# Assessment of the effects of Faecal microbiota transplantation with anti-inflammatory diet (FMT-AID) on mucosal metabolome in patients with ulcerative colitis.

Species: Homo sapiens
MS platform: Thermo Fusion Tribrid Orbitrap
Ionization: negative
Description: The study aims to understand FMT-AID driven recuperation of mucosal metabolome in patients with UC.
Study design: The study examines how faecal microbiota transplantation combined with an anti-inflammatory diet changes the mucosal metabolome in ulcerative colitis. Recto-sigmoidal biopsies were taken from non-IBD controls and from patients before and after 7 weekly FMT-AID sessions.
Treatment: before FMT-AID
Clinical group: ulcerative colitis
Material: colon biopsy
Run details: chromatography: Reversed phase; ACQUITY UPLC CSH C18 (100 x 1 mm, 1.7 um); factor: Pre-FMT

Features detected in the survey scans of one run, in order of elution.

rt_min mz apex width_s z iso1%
1.99 296.9568 5.2e4 11 - -
1.99 151.0319 4.9e4 9 - -
1.99 101.9337 4.2e4 145 - -
1.99 408.0268 3.7e4 7 - -
1.99 248.9939 3.7e4 9 - -
1.99 327.9977 3.6e4 14 - -
1.99 280.9845 3.6e4 13 - -
1.99 267.0255 3.2e4 21 - -
1.99 287.0015 2.9e4 13 - -
1.99 331.0919 2.5e4 7 - -
1.99 392.9776 2.2e4 11 - -
1.99 162.9337 2.0e4 89 - -
1.99 360.1533 2.0e4 13 - -
2.02 114.9340 2.4e5 171 - -
2.02 383.1233 1.5e5 9 1 20
2.02 151.0291 1.4e5 9 - -
2.02 289.9371 9.1e4 53 - -
2.02 151.0308 6.4e4 11 - -
2.02 300.0262 5.5e4 14 - -
2.02 279.0467 4.2e4 14 - -
2.02 145.9235 3.7e4 145 - -
2.02 196.0617 3.0e4 11 - -
2.02 425.0062 2.8e4 11 - -
2.02 425.0168 2.7e4 7 - -
2.02 158.9410 2.7e4 60 - -
2.02 243.0511 2.6e4 16 - -
2.02 250.0758 2.4e4 9 - -
2.02 261.9424 2.2e4 11 - -
2.02 513.0256 2.0e4 7 - -
2.02 142.9288 2.0e4 140 - -
2.02 300.0160 1.6e4 9 - -
2.02 235.9193 1.4e4 7 - -
2.05 424.1371 2.4e5 11 1 18
2.05 118.9268 1.2e5 170 - -
2.05 443.1082 1.0e5 11 - -
2.05 322.9891 8.9e4 13 - -
2.05 523.0543 8.5e4 11 - -
2.05 324.9881 8.1e4 13 - -
2.05 289.0575 6.1e4 16 - -
2.05 361.9995 5.4e4 18 - -
2.05 316.0420 4.5e4 14 - -
2.05 279.0485 4.4e4 16 - -
2.05 130.9441 3.9e4 25 - -
2.05 325.9974 3.8e4 13 - -
2.05 133.9917 3.7e4 30 - -
2.05 310.0254 3.1e4 13 - -
2.05 299.1356 3.0e4 14 - -
2.05 201.9971 2.7e4 9 - -
2.05 216.9446 2.7e4 9 - -
2.05 306.0433 2.6e4 11 - -
2.05 289.0541 2.6e4 11 - -
2.05 383.9912 2.5e4 13 - -
2.05 306.0748 2.4e4 16 - -
2.05 199.9419 2.3e4 13 - -
2.05 289.0835 2.3e4 13 - -
2.05 279.0274 1.4e4 13 - -
2.08 75.0086 1.7e5 140 - -
2.08 325.0440 1.6e5 20 1 9
2.08 243.0553 1.5e5 13 - -
2.08 243.0568 1.2e5 9 - -
2.08 307.0563 1.2e5 18 - -
2.08 289.0586 1.0e5 13 - -
2.08 244.0600 9.8e4 16 - -
2.08 331.0791 9.4e4 16 - -
2.08 377.9568 9.3e4 18 - -
2.08 275.0528 5.0e4 14 - -
2.08 446.1191 4.6e4 11 - -
2.08 185.0069 3.7e4 9 - -
2.08 243.0741 3.3e4 14 - -
2.08 111.0087 3.1e4 58 - -
2.08 456.0847 3.0e4 7 - -
2.08 317.0630 2.7e4 13 - -
2.08 76.5143 2.4e4 18 - -
2.08 492.1245 2.4e4 7 - -
2.08 333.0321 2.4e4 14 - -
2.08 414.0014 2.4e4 7 - -
2.08 335.0739 2.3e4 14 - -
2.08 349.0899 2.2e4 11 - -
2.08 329.0218 2.1e4 16 - -
2.08 265.0450 2.0e4 9 - -
2.08 303.0184 1.9e4 14 - -
2.08 386.9954 1.8e4 16 - -
2.08 357.0435 1.7e4 14 - -
2.08 378.0620 1.6e4 11 - -
2.08 514.1069 1.6e4 9 - -
2.08 209.9192 1.5e4 18 - -
2.08 69.7596 1.4e4 7 - -
2.11 357.0560 1.9e5 16 1 13
2.11 342.9880 1.5e5 16 - -
2.11 200.0566 1.4e5 14 - -
2.11 110.0248 1.1e5 14 - -
2.11 540.0446 1.0e5 14 1 27
2.11 327.0243 9.3e4 16 - -
2.11 290.0663 7.4e4 11 - -
2.11 152.0351 6.1e4 16 - -
2.11 347.0739 5.8e4 18 - -
2.11 306.0718 4.5e4 14 - -
2.11 259.0578 3.5e4 16 - -
2.11 359.0045 3.3e4 16 - -
2.11 409.0273 3.2e4 14 - -
2.11 363.0218 3.2e4 14 - -
2.11 379.9538 3.2e4 16 - -
2.11 495.1189 3.1e4 13 - -
2.11 384.0822 3.0e4 14 - -
2.11 443.0719 2.9e4 14 - -
2.11 487.1330 2.9e4 9 - -
2.11 72.2668 2.9e4 13 - -
2.11 325.9855 2.6e4 14 - -
2.11 394.9470 2.4e4 16 - -
2.11 385.9904 2.4e4 14 - -
2.11 363.0125 2.0e4 13 - -
2.11 419.1317 2.0e4 11 - -
2.11 72.2675 1.8e4 13 - -
2.11 76.5151 1.5e4 14 - -
2.11 67.9611 1.4e4 9 - -
2.14 243.0700 1.5e5 14 - -
2.14 289.0779 1.0e5 14 - -
2.14 243.0686 8.7e4 20 - -
2.14 306.0689 8.2e4 18 - -
2.14 301.0217 6.9e4 16 - -
2.14 269.0590 6.9e4 18 - -
2.14 147.0663 6.4e4 16 - -
2.14 344.9881 5.4e4 14 - -
2.14 243.0534 5.2e4 16 - -
2.14 437.9681 4.9e4 16 - -
2.14 140.0353 4.7e4 21 - -
2.14 122.0246 3.8e4 371 - -
2.14 328.0407 3.7e4 14 - -
2.14 370.9754 3.3e4 18 - -
2.14 280.0368 2.9e4 16 - -
2.14 390.9940 2.5e4 13 - -
2.14 396.0281 2.1e4 13 - -
2.14 567.0996 2.0e4 14 - -
2.14 445.9443 2.0e4 11 - -
2.14 346.9836 1.8e4 11 - -
2.14 66.1430 1.8e4 7 - -
2.14 268.0633 1.5e4 13 - -
2.14 576.0211 1.4e4 7 - -
2.14 373.0211 1.3e4 9 - -
2.17 379.0380 1.4e5 14 1 13
2.17 403.9048 1.3e5 9 - -
2.17 367.9279 1.2e5 20 - -
2.17 405.9017 1.1e5 11 - -
2.17 369.9250 8.1e4 18 - -
2.17 191.9463 6.5e4 41 - -
2.17 455.9732 6.0e4 14 - -
2.17 188.0565 5.9e4 27 - -
2.17 404.9758 5.5e4 16 - -
2.17 407.8989 4.1e4 9 - -
2.17 393.9420 3.2e4 14 - -
2.17 369.0089 3.0e4 13 - -
2.17 375.0148 2.8e4 18 - -
2.17 350.0650 2.5e4 34 - -
2.17 347.0271 2.1e4 16 - -
2.17 410.9754 2.1e4 11 - -
2.17 371.9910 2.0e4 13 - -
2.17 243.0791 1.9e4 7 - -
2.17 439.9571 1.7e4 11 - -
2.17 381.0561 1.3e4 7 - -
2.20 306.0668 6.3e4 16 - -
2.20 332.0551 3.2e4 20 - -
2.20 304.0421 2.6e4 14 - -
2.20 82.9540 1.2e4 16 - -
2.20 259.0075 1.0e4 21 - -
2.23 473.0749 1.3e5 18 1 12
2.23 541.0626 2.0e4 9 - -
2.23 127.0401 1.0e4 16 - -
2.26 185.9626 4.6e4 10 - -
2.26 166.9751 3.6e4 86 - -
2.26 132.9462 1.5e4 26 - -
2.29 103.0400 2.4e5 12 - -
2.29 363.1079 1.0e5 12 1 13
2.29 175.0612 1.0e5 21 - -
2.29 412.0617 9.2e4 12 1 17
2.29 375.0265 5.7e4 14 - -
2.29 374.1213 4.8e4 9 - -
2.29 171.0275 3.8e4 9 - -
2.29 271.0575 2.8e4 53 - -
2.29 247.9628 2.7e4 10 - -
2.29 293.0081 2.5e4 14 - -
2.29 202.9654 2.3e4 7 - -
2.29 344.0058 2.2e4 16 - -
2.29 305.0209 2.1e4 10 - -
2.29 295.0085 1.7e4 16 - -
2.29 380.0980 1.6e4 7 - -
2.29 170.0458 1.1e4 33 - -
2.32 406.1051 2.2e5 12 1 15
2.32 130.0872 2.1e5 17 - -
2.32 276.0179 2.1e5 16 1 7
2.32 164.9569 1.3e5 113 - -
2.32 360.0996 1.1e5 12 - -
2.32 161.9135 6.6e4 23 - -
2.32 126.9050 5.8e4 80 - -
2.32 89.0255 4.8e4 17 - -
2.32 326.9815 4.6e4 17 - -
2.32 474.0926 4.4e4 12 - -
2.32 231.0201 4.2e4 14 - -
2.32 319.0364 3.8e4 14 - -
2.32 491.1945 3.7e4 9 - -
2.32 412.0711 3.4e4 12 - -
